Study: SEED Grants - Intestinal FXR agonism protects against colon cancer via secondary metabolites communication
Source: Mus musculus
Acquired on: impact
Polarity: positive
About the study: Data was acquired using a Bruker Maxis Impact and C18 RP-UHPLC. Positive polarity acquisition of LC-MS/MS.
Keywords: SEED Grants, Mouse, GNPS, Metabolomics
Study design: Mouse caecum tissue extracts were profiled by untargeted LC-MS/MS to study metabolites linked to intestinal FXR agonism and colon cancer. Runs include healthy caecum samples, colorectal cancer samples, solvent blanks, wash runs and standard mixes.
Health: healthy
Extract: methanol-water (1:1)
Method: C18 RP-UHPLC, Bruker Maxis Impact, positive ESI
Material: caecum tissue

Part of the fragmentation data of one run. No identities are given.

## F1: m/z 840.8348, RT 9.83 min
840.831 (999), 175.133 (775), 525.855 (470), 505.337 (450), 186.124 (438), 679.462 (435), 786.533 (422), 233.177 (422), 525.351 (405), 641.939 (404)

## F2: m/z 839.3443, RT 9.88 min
233.176 (999), 175.133 (959), 117.090 (800), 795.541 (682), 496.331 (675), 737.503 (661), 525.352 (647), 621.414 (640), 447.292 (589), 641.437 (566)

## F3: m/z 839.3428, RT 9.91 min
117.091 (999), 233.175 (999), 447.294 (963), 175.132 (957), 563.379 (844), 505.333 (837), 525.352 (824), 612.410 (804), 554.375 (782), 496.330 (759)

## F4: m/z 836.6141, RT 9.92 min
117.091 (999), 175.133 (936), 233.174 (852), 505.335 (810), 554.369 (706), 641.432 (655), 186.122 (647), 612.416 (612), 795.548 (591), 525.353 (580)

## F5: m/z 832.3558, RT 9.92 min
175.134 (999), 233.174 (877), 117.090 (856), 291.217 (436), 505.337 (428), 447.296 (420), 737.505 (418), 795.549 (400), 115.075 (388), 157.124 (388)

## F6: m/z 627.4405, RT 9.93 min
505.339 (999), 447.293 (793), 624.036 (793), 621.413 (577), 389.250 (437), 563.373 (359), 380.238 (265), 622.426 (259), 438.284 (250), 564.375 (240)

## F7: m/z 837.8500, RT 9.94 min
175.133 (999), 679.460 (833), 233.173 (710), 505.336 (659), 795.544 (614), 612.415 (612), 554.369 (609), 525.349 (591), 621.418 (564), 670.454 (560)

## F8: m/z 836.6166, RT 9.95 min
117.091 (999), 233.176 (997), 175.133 (964), 447.294 (759), 621.421 (759), 583.392 (728), 505.334 (695), 737.499 (657), 186.124 (651), 612.413 (627)

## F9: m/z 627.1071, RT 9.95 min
505.334 (999), 447.292 (658), 525.345 (551), 371.740 (444), 563.380 (376), 409.269 (348), 175.137 (346), 389.251 (312), 190.903 (299), 467.319 (256)

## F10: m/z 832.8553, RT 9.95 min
175.133 (999), 117.092 (835), 233.174 (735), 737.505 (490), 563.371 (487), 679.463 (486), 115.073 (387), 505.332 (381), 389.257 (342), 641.436 (337)

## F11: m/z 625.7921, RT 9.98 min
623.036 (999), 622.028 (334), 624.033 (226), 389.243 (177), 447.291 (157), 505.334 (152), 621.417 (130), 175.135 (106), 559.025 (102), 371.251 (96)

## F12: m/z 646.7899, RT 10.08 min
505.338 (999), 621.421 (696), 563.380 (618), 389.250 (493), 506.331 (431), 447.304 (424), 438.289 (393), 578.514 (331), 503.327 (315), 445.284 (314)

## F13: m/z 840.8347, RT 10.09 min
840.829 (999), 496.330 (718), 612.416 (574), 583.391 (565), 175.133 (559), 447.294 (507), 467.309 (502), 670.454 (494), 737.507 (483), 525.853 (480)

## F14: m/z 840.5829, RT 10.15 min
840.583 (999), 554.371 (602), 438.288 (597), 525.351 (579), 447.294 (579), 583.394 (507), 409.267 (506), 699.475 (500), 641.434 (499), 612.413 (499)

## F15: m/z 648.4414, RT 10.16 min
648.443 (999), 621.423 (238), 447.299 (230), 381.249 (129), 429.282 (122), 564.389 (122), 331.213 (119), 371.237 (117), 525.366 (110), 313.206 (99)

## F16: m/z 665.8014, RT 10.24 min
447.297 (999), 505.337 (978), 117.090 (865), 621.416 (848), 389.247 (630), 563.381 (559), 438.295 (478), 175.131 (461), 233.174 (401), 448.298 (375)

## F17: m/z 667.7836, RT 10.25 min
667.787 (999), 409.265 (293), 621.419 (203), 285.821 (187), 233.177 (161), 447.292 (160), 175.133 (152), 505.339 (148), 564.379 (143), 526.360 (127)

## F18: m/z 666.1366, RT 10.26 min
505.332 (999), 447.292 (776), 563.379 (725), 389.256 (424), 564.385 (378), 409.262 (355), 525.356 (325), 621.417 (324), 175.132 (301), 409.774 (287)

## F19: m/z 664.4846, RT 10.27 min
505.327 (999), 563.371 (950), 136.061 (882), 447.297 (705), 496.329 (644), 371.239 (580), 284.815 (526), 621.416 (504), 467.306 (495), 409.266 (482)

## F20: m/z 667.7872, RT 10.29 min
667.790 (999), 505.343 (183), 389.251 (174), 447.298 (160), 621.410 (145), 438.293 (128), 409.267 (124), 563.376 (103), 371.242 (97), 583.899 (72)

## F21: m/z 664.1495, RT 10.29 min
136.061 (999), 505.334 (967), 447.293 (886), 563.374 (878), 467.314 (789), 389.251 (734), 564.388 (602), 621.416 (586), 622.430 (534), 175.132 (515)

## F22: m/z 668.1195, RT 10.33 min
668.121 (999), 621.422 (368), 496.335 (350), 563.377 (292), 438.287 (278), 447.290 (254), 554.368 (248), 313.199 (210), 467.811 (183), 389.254 (180)

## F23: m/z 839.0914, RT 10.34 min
612.414 (999), 641.434 (964), 496.329 (926), 233.174 (925), 554.373 (905), 117.091 (903), 525.353 (843), 447.293 (794), 583.391 (777), 175.133 (767)

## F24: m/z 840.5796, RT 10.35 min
840.577 (999), 795.542 (506), 612.413 (470), 641.435 (446), 670.455 (420), 467.309 (413), 117.090 (404), 699.476 (395), 679.461 (390), 583.395 (376)

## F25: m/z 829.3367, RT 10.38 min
175.132 (999), 117.091 (504), 233.174 (471), 621.422 (403), 563.378 (378), 99.079 (338), 737.500 (311), 389.260 (297), 679.455 (281), 505.335 (280)

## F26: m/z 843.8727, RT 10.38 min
840.580 (999), 840.832 (871), 840.326 (656), 841.084 (548), 840.080 (310), 841.330 (200), 233.175 (181), 757.514 (92), 563.378 (84), 115.074 (82)

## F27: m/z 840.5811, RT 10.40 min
840.580 (999), 583.395 (510), 554.373 (505), 641.437 (492), 496.329 (485), 525.351 (470), 438.287 (467), 467.307 (427), 670.458 (405), 409.266 (402)

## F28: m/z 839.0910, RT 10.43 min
175.133 (999), 186.123 (864), 612.417 (811), 233.174 (809), 525.352 (801), 505.335 (764), 496.331 (749), 641.435 (709), 795.548 (706), 467.308 (673)

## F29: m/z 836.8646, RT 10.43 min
175.133 (999), 233.175 (895), 505.335 (868), 554.371 (788), 612.418 (702), 795.546 (687), 525.350 (669), 621.418 (655), 563.376 (636), 467.307 (635)

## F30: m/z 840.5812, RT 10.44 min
840.582 (999), 467.308 (398), 525.353 (398), 641.434 (395), 612.415 (376), 496.330 (372), 554.370 (370), 612.914 (363), 670.456 (355), 583.393 (339)
